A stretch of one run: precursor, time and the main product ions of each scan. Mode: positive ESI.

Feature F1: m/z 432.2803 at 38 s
mz	Intensity
88.116	35
89.061	35
133.092	70
239.232	35
415.242	143
415.254	248
432.280	1000

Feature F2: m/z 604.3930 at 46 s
mz	Intensity
604.273	143
604.315	92
604.325	143
604.346	286
604.356	235
604.370	618
604.381	1000
604.388	903
604.394	857
604.405	378
604.412	424
604.443	92
604.481	46
604.870	92

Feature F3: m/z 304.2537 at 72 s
mz	Intensity
111.116	277
113.057	544
113.060	322
199.161	322
199.169	1000
287.155	366
287.217	277
287.224	411
304.253	500
304.258	411

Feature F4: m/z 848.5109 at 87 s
mz	Intensity
55.897	52
724.652	103
786.832	103
831.484	52
848.506	794
848.514	732
848.522	1000

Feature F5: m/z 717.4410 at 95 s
mz	Intensity
269.154	56
717.434	500
717.441	1000

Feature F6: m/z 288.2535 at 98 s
mz	Intensity
59.063	81
159.131	163
271.235	163
271.251	667
271.258	1000
271.267	911
271.312	81
288.257	496

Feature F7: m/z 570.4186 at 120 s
mz	Intensity
184.075	99
227.198	154
570.415	518
570.422	1000

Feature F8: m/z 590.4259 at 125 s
mz	Intensity
573.385	77
573.395	119
590.426	854
590.432	1000

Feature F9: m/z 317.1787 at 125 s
mz	Intensity
256.964	1000
300.288	488

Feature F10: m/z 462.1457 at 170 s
mz	Intensity
341.013	223
429.073	223
429.091	332
429.103	168
445.106	668
445.124	886
445.130	446
462.141	1000

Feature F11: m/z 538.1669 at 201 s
mz	Intensity
281.044	120
283.049	78
283.266	78
479.199	78
505.087	78
505.109	159
521.102	78
521.137	159
538.162	1000

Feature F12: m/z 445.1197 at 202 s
mz	Intensity
59.061	804
60.062	196
341.009	392
404.223	392
429.078	392
445.117	1000

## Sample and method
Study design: Plasma lipidomics of women with cervical intraepithelial neoplasia grades 1 and 2/3, cervical cancer, and healthy controls. The study asks how plasma lipids change along progression from normal to precancer to cancer.
Preparation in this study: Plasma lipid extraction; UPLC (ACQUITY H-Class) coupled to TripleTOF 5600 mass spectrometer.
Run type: pooled QC
Study: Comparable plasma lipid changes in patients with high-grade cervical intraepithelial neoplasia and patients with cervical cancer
